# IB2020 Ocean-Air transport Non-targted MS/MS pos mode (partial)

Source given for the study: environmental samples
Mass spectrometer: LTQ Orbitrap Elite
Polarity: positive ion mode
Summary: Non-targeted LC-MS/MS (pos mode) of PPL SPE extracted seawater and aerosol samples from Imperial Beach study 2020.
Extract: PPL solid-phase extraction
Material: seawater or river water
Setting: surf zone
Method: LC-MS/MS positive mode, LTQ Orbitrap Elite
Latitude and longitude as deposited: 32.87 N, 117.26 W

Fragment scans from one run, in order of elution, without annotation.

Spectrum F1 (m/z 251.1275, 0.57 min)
51.9510;2, 64.9333;2, 85.9633;2,
89.1080;2, 113.8418;2, 145.1598;2,
182.8911;7, 196.0228;2, 247.2229;2,
251.1239;100

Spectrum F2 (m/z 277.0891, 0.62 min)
259.1084;2, 260.1268;1, 262.1037;3,
277.0889;100

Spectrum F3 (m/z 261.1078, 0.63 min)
153.0737;1, 155.0896;1, 161.1001;1,
167.0806;1, 183.0846;1, 201.0800;1,
202.0942;2, 213.0850;2, 215.1098;4,
225.0950;1, 230.0846;1, 243.1040;1,
246.0845;5, 246.1098;3, 261.1070;100

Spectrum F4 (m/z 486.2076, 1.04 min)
56.0249;4, 73.9121;5, 121.8487;6,
160.9886;4, 210.0761;4, 222.0737;11,
223.1068;100, 224.0906;8, 238.1050;12,
241.1165;17, 245.1107;4, 259.1261;7,
301.1154;4, 360.1485;4, 368.1222;4,
387.0699;5, 418.1562;11, 432.9961;5,
453.1693;4, 468.1334;8, 468.1970;45,
469.8658;4

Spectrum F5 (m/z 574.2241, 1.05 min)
152.0706;4, 164.0706;6, 182.0810;3,
210.0765;6, 219.0764;5, 221.0921;5,
222.0752;69, 224.0909;100, 238.1066;33,
242.1005;8, 279.0960;4, 285.1078;5,
333.1280;63, 415.1336;8, 428.1420;4,
448.1671;6, 460.1701;14, 474.1446;8,
476.1628;4, 488.1633;4, 506.1760;16,
538.1984;4

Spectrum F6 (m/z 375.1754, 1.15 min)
213.0873;1, 214.9591;1, 244.1044;4,
245.0878;1, 282.0966;1, 283.1289;1,
291.2071;1, 307.1268;1, 310.1135;2,
311.0921;1, 311.1220;1, 315.1204;1,
316.1249;4, 329.1074;1, 331.1485;15,
342.1394;4, 347.1211;1, 357.0655;1,
357.1058;3, 357.1654;1, 360.1498;7,
375.1717;100

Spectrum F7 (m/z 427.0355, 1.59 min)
203.0779;2, 212.0542;2, 213.0855;2,
216.0857;2, 239.1031;2, 241.1170;4,
244.0796;4, 253.1175;2, 257.0759;3,
269.1120;71, 271.1274;26, 283.1277;3,
285.1065;5, 299.1222;12, 300.1301;5,
332.1202;2, 345.1013;2, 363.1139;2,
381.1244;2, 391.1059;2, 409.1176;3,
427.0339;100

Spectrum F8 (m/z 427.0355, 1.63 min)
212.0552;3, 213.0865;3, 216.0847;2,
239.1018;2, 241.1172;3, 243.0959;2,
244.0807;4, 253.1171;2, 257.0752;3,
269.1121;75, 271.1277;29, 283.1279;3,
285.1072;6, 299.1227;11, 300.1302;6,
409.1218;2, 412.0113;2, 427.0343;100

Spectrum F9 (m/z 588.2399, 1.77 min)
136.0610;8, 164.0706;6, 196.0974;5,
210.0755;13, 222.0751;100, 224.0908;86,
233.0904;11, 235.1072;18, 238.1063;57,
242.1014;8, 261.0872;5, 267.1335;4,
279.0963;8, 299.1227;7, 347.1437;61,
429.1506;10, 442.1599;5, 460.1708;8,
462.1808;5, 488.1653;12, 502.1753;5,
520.1913;20

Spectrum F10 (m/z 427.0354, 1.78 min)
203.0784;2, 212.0545;2, 213.0863;2,
216.0856;2, 237.0863;1, 239.1018;2,
241.1169;3, 243.0966;1, 244.0806;3,
253.1175;3, 257.0762;2, 269.1123;70,
271.1278;27, 283.1277;3, 285.1071;5,
299.1227;11, 300.1302;6, 427.0344;100

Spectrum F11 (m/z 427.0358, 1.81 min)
203.0783;2, 209.0921;2, 212.0552;3,
213.0866;2, 237.0856;2, 239.1015;2,
241.1175;3, 244.0809;4, 253.1174;2,
257.0765;2, 269.1123;68, 271.1278;26,
283.1276;3, 285.1068;5, 299.1228;12,
300.1304;5, 391.1077;1, 409.1196;2,
412.0118;2, 427.0344;100

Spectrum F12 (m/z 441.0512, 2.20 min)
213.0863;2, 217.0939;2, 223.1067;3,
226.0702;3, 227.1015;2, 230.1018;2,
241.1178;3, 251.1016;2, 253.1176;3,
258.0965;4, 265.1173;2, 267.1330;3,
271.0922;5, 283.1281;79, 285.1436;37,
297.1436;3, 299.1227;7, 313.1385;12,
314.1455;4, 423.1361;2, 426.0280;2,
441.0505;100

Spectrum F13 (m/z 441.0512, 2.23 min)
217.0939;2, 223.1070;2, 226.0704;4,
227.1021;3, 240.0860;2, 241.1178;3,
251.1021;2, 253.1180;3, 255.1326;2,
258.0965;4, 265.1176;2, 267.1329;3,
271.0917;5, 283.1278;80, 285.1434;38,
297.1432;3, 299.1225;7, 313.1381;13,
314.1458;5, 423.1347;2, 426.0249;2,
441.0500;100

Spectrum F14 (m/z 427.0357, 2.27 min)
203.0791;2, 212.0549;4, 213.0875;2,
226.0702;2, 237.0865;2, 239.1031;2,
240.1104;2, 241.1176;3, 243.0979;2,
244.0802;4, 253.1181;3, 257.0760;3,
269.1124;71, 271.1280;30, 283.1287;3,
285.1072;7, 299.1229;13, 300.1309;6,
381.1287;2, 409.1175;2, 409.1676;2,
427.0348;100

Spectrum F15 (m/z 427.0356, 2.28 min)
203.0788;2, 212.0547;3, 213.0863;3,
237.0875;2, 239.1024;2, 240.1104;1,
241.1181;3, 243.0974;2, 244.0806;5,
253.1174;2, 257.0762;3, 269.1122;71,
271.1278;30, 283.1283;3, 285.1069;6,
299.1226;14, 300.1305;5, 409.1145;2,
409.1681;2, 427.0346;100

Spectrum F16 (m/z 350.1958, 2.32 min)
277.1175;10, 287.0977;12, 289.1184;11,
289.1524;13, 291.0984;13, 291.1331;12,
301.1153;12, 305.1101;47, 305.1454;15,
306.0953;10, 307.1270;10, 307.1632;15,
315.0929;10, 315.1302;18, 319.0907;9,
319.1269;69, 323.1259;11, 333.1051;71,
333.1421;100, 334.0894;9, 334.1273;21,
350.1935;34

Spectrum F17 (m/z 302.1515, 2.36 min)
228.1232;1, 238.1079;1, 242.1386;1,
274.1102;1, 284.1071;1, 284.1857;1,
285.1913;1, 302.1495;100

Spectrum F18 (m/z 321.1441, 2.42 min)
231.1564;3, 232.0964;1, 257.0822;1,
259.1070;1, 259.1511;3, 260.1278;1,
261.0886;1, 261.1241;2, 271.1059;1,
275.1043;3, 275.1425;1, 277.1198;1,
277.1563;2, 285.1227;1, 289.1174;8,
293.1142;1, 293.1505;1, 303.0968;3,
303.1368;19, 304.0806;1, 304.1179;1,
321.1464;100

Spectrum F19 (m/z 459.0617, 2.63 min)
72.0565;13, 198.9607;100, 201.0861;42,
213.0865;4, 229.0813;7, 231.0968;9,
246.0846;2, 260.0993;47, 261.1071;88,
269.1122;5, 275.1230;5, 331.1482;8,
387.0027;4, 427.0344;8

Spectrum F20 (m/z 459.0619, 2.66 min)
72.0565;13, 198.9607;100, 201.0862;41,
213.0862;4, 229.0811;7, 231.0967;10,
260.0993;45, 261.1071;87, 269.1121;6,
271.1272;2, 275.1227;5, 331.1488;9,
387.0030;4, 427.0343;9

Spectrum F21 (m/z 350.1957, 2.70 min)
203.1018;1, 222.1486;1, 258.1125;1,
272.0918;1, 290.1040;1, 290.1415;1,
304.1189;2, 314.1035;1, 314.1414;1,
318.0982;1, 318.1395;1, 322.1274;1,
332.0761;1, 332.1142;4, 332.1514;2,
332.1830;2, 333.1065;1, 333.1436;1,
350.1953;100

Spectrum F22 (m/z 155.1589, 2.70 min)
91.0537;17, 92.0600;27, 121.0976;74,
155.1585;100

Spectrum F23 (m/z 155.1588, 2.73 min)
91.0538;17, 92.0600;29, 93.0663;2,
121.0976;76, 155.1586;100

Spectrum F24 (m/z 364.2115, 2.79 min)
300.1274;1, 304.1229;1, 305.1128;1,
318.0970;1, 318.1344;1, 319.1286;1,
332.1235;1, 336.1436;1, 346.0914;1,
346.1336;3, 346.1672;1, 346.2016;1,
347.1221;1, 347.1595;1, 364.2102;100

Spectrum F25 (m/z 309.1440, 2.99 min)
124.0751;2, 202.1220;2, 230.1169;3,
246.1116;3, 247.1436;3, 248.1268;2,
249.0863;2, 249.1244;4, 263.0921;2,
263.1022;2, 263.1377;5, 264.1220;5,
267.1329;3, 273.1214;3, 274.1069;2,
277.0813;3, 277.1172;10, 291.0966;7,
291.1323;21, 291.1691;4, 292.1167;7,
309.1483;100

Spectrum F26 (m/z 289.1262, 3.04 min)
98.0595;5, 181.0961;2, 215.1034;3,
227.1188;4, 229.1020;5, 241.1181;2,
243.1020;3, 243.1095;3, 243.1369;2,
244.0959;2, 245.1283;11, 257.0925;3,
257.1270;3, 261.1266;4, 271.1071;100

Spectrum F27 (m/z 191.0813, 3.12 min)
145.1009;1, 147.0548;14, 163.0749;1,
173.1067;3, 191.0823;100

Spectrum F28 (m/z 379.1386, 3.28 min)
303.1325;2, 305.1127;4, 305.1498;2,
315.1284;4, 317.1465;4, 319.1277;8,
319.1653;3, 329.1108;3, 333.1413;7,
334.1262;4, 335.1585;3, 335.1989;3,
343.1266;4, 343.1639;2, 347.1214;12,
347.1583;9, 351.1565;2, 361.0953;3,
361.1374;19, 361.1770;16, 362.1220;2,
379.1443;100

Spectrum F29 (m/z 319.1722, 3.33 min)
259.1042;1, 273.1158;1, 274.1048;1,
287.1025;1, 287.1380;1, 291.1345;1,
301.1147;3, 301.1502;1, 319.1681;100

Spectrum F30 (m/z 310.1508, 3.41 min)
246.1116;1, 250.1076;1, 264.1223;1,
278.1005;1, 292.0813;1, 292.1170;2,
292.1524;1, 310.1505;100

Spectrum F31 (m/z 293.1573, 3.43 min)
105.0332;4, 153.1099;2, 171.1205;91,
172.1239;7, 275.1466;5, 293.1570;100

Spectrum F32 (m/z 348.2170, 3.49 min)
316.1906;1, 317.1133;1, 331.1281;1,
331.1649;1, 348.2159;100

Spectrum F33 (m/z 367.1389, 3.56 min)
70.0649;4, 288.1223;5, 289.1177;5,
292.0702;4, 293.1126;4, 303.1306;4,
304.1165;4, 307.1281;14, 308.1845;5,
316.1171;10, 317.1162;14, 321.1427;14,
331.1250;6, 334.1248;11, 335.1230;32,
335.1596;13, 349.1378;39, 349.1756;21,
349.2180;6, 350.1240;5, 353.2355;4,
367.1414;100

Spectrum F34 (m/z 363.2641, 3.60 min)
304.1163;1, 318.1329;1, 332.1130;1,
346.1283;2, 346.1642;1, 363.2632;100

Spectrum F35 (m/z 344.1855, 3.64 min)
58.0648;1, 60.0805;1, 87.0437;1,
148.1117;20, 149.1148;1, 158.0722;22,
159.0803;10, 160.0881;4, 200.9728;6,
204.0776;14, 205.0812;2, 216.9676;3,
238.9883;5, 256.9984;1, 266.9832;2,
284.9937;30, 285.9970;3, 326.1741;1,
327.1307;1, 344.1851;100

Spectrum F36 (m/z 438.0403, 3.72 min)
101.0595;48, 266.1373;32, 304.1747;100,
364.1743;30, 391.1516;39, 406.1481;42,
419.1355;54, 419.1797;68, 420.1618;58,
420.2014;49

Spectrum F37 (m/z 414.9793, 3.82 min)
55.0230;28, 57.8952;29, 93.1081;29,
96.8672;27, 120.0596;31, 128.0672;32,
205.8810;37, 234.8900;33, 242.1130;38,
258.2132;33, 265.7726;32, 275.7845;35,
383.1749;100, 387.1042;33

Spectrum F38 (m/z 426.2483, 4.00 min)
178.0849;4, 330.1330;3, 334.1266;4,
345.1314;4, 348.1069;3, 348.1418;5,
352.1745;11, 362.1221;3, 362.1624;4,
363.1411;3, 366.1206;4, 366.1496;4,
376.1379;5, 381.1526;3, 390.1527;4,
391.1357;3, 394.1482;6, 394.1908;5,
408.1238;3, 408.1617;10, 408.1986;5,
426.2523;100

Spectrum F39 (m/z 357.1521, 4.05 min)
101.0596;1, 208.1186;8, 209.1220;3,
239.1064;1, 241.1227;1, 265.1228;1,
269.1160;1, 275.2068;1, 283.1336;1,
289.2213;1, 293.1536;1, 297.1141;2,
297.1490;1, 307.1007;1, 311.1294;2,
311.1645;1, 313.1480;1, 324.1660;1,
329.1427;1, 339.1268;2, 339.1675;1,
357.1499;100

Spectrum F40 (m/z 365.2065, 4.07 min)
277.1182;1, 305.1136;1, 305.1499;1,
315.1338;1, 319.1290;1, 333.1085;1,
333.1434;2, 337.1389;1, 347.1168;1,
347.1606;2, 347.1991;1, 365.2067;100

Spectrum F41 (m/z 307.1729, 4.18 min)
185.1360;100, 186.1393;8, 307.1725;70

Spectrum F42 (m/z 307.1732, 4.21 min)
185.1360;100, 186.1393;8, 307.1725;82

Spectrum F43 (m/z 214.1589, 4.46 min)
186.0917;1, 214.1581;100

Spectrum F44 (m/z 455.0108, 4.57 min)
220.9561;100

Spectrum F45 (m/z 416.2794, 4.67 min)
109.1003;2, 138.1275;5, 177.1502;6,
178.1579;4, 188.1420;3, 190.1582;20,
218.1893;3, 246.2197;2, 259.1311;3,
274.2156;42, 352.2614;2, 354.2769;2,
370.2719;4, 372.2858;3, 380.2569;13,
398.2676;100

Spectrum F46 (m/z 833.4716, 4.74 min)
504.0778;1, 833.4683;100

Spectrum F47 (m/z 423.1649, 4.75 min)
147.1173;3, 164.1073;4, 170.1180;5,
179.0709;5, 196.1331;10, 243.1400;3,
281.1503;3, 335.1471;4, 349.1341;3,
349.1744;3, 361.1633;5, 363.1025;3,
377.1641;4, 379.1339;3, 379.1717;3,
391.0981;3, 391.1432;5, 404.2803;3,
405.1521;8, 405.2040;3, 405.2801;5,
423.1597;100

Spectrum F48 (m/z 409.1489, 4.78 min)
241.1224;33, 243.1014;39, 245.1172;32,
271.1324;34, 299.1277;36, 303.1235;33,
313.1437;40, 317.1402;41, 329.1375;35,
331.1147;54, 331.1543;44, 345.1336;42,
347.1455;37, 349.1341;100, 363.1437;63,
364.1765;33, 365.1561;54, 373.1268;32,
377.1247;69, 377.1741;70, 391.1347;98,
391.1807;64

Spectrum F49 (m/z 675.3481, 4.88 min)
176.1064;28, 177.1102;5, 206.1171;4,
216.1018;1, 234.1116;4, 235.1155;1,
293.1497;1, 601.3461;24, 602.3488;17,
603.3519;2, 675.3461;100

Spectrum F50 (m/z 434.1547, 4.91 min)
138.1272;35, 306.2416;14, 416.2961;1,
434.1534;100

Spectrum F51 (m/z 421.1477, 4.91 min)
109.0638;1, 161.1270;1, 241.1211;1,
273.1103;1, 301.1406;1, 333.1317;1,
343.1534;1, 359.1460;2, 359.1822;1,
361.1283;2, 361.1709;1, 371.1495;1,
375.1446;2, 377.1169;9, 377.1551;2,
385.1672;1, 389.1285;2, 389.1720;3,
403.1293;3, 403.1774;3, 403.2578;2,
421.1429;100

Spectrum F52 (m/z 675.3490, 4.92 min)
51.9862;4, 55.9203;4, 57.9082;4,
57.9468;3, 62.0909;4, 72.1002;4,
91.9550;5, 125.0380;4, 126.0359;4,
128.0697;5, 152.9645;4, 176.1061;20,
184.2149;4, 199.0569;6, 239.2682;4,
267.1387;4, 328.7041;4, 505.1315;5,
601.3436;26, 637.8505;4, 675.3478;100

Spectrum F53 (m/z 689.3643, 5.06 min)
190.1220;24, 191.1274;2, 220.1326;9,
248.1272;19, 307.1622;2, 615.3610;19,
616.3663;4, 689.3624;100

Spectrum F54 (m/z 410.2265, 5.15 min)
354.2416;5, 392.2156;100, 410.2233;24

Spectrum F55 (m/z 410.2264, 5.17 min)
354.2414;5, 391.2218;3, 392.2157;100,
393.2185;12, 410.2243;14

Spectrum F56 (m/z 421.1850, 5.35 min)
283.1324;5, 287.1274;4, 297.1125;5,
297.1454;6, 315.1245;5, 315.1604;6,
325.1441;6, 329.1092;6, 343.1183;6,
343.1565;5, 357.1707;6, 361.1296;9,
361.1687;6, 375.1809;6, 377.1539;7,
385.1641;5, 389.1213;9, 389.1727;9,
393.1674;5, 403.1264;7, 403.1772;12,
421.1901;100

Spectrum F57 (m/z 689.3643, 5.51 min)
176.1063;51, 177.1101;8, 206.1168;5,
216.1023;1, 234.1121;5, 601.3457;36,
602.3491;20, 603.3523;2, 689.3614;100

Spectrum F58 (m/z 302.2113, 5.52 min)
146.0956;1, 242.0782;1, 242.1159;1,
256.1364;1, 270.1842;1, 274.1055;1,
284.0899;1, 284.1308;1, 284.1685;1,
290.0136;1, 302.2102;100

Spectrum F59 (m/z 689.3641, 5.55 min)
62.9395;4, 64.0256;4, 67.0605;4,
101.9501;5, 107.9193;5, 113.1346;5,
114.9384;5, 129.8948;5, 135.0794;6,
151.0742;7, 156.1004;6, 176.1062;34,
184.0727;6, 262.7818;6, 288.9066;5,
304.0366;5, 385.4095;6, 431.2482;5,
601.3444;40, 689.3639;100

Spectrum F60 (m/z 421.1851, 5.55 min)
67.0267;1, 86.0185;1, 112.8450;1,
207.0105;1, 217.1781;1, 297.1452;1,
319.1150;2, 335.1117;1, 347.1559;1,
359.1465;2, 359.1831;2, 361.1254;3,
376.1369;1, 377.1553;6, 385.1671;1,
389.1212;3, 389.1646;1, 403.1361;3,
403.1788;6, 405.3295;1, 408.3488;1,
421.1893;100

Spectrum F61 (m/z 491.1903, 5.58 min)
81.0691;3, 109.0638;4, 112.1114;3,
142.0857;17, 152.1066;2, 195.1006;3,
219.1357;3, 275.1626;3, 285.1463;3,
352.2041;16, 370.2127;41, 382.1262;4,
396.1455;4, 420.2248;7, 430.1821;4,
432.1597;5, 438.1904;4, 456.2041;28,
460.1570;7, 474.2169;100, 474.2796;4,
491.1834;5

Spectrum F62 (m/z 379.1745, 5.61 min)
241.1215;6, 245.1163;6, 259.1321;6,
273.1087;7, 273.1482;7, 283.1329;8,
287.1271;6, 287.1610;6, 301.1067;6,
301.1420;15, 315.1582;10, 319.1210;7,
319.1531;9, 329.1371;6, 333.1684;13,
335.1451;8, 343.1521;7, 347.1090;9,
347.1468;7, 361.1256;8, 361.1634;17,
379.1705;100

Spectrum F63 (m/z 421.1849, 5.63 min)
269.1158;4, 283.1312;6, 297.1461;6,
301.1432;5, 311.1260;5, 315.1574;5,
325.1408;5, 329.1368;5, 329.1726;5,
339.1558;5, 343.1516;8, 357.1671;8,
361.1282;6, 361.1613;6, 375.1815;6,
377.1537;8, 385.1633;6, 389.1181;10,
389.1584;7, 403.1278;6, 403.1758;12,
421.1890;100
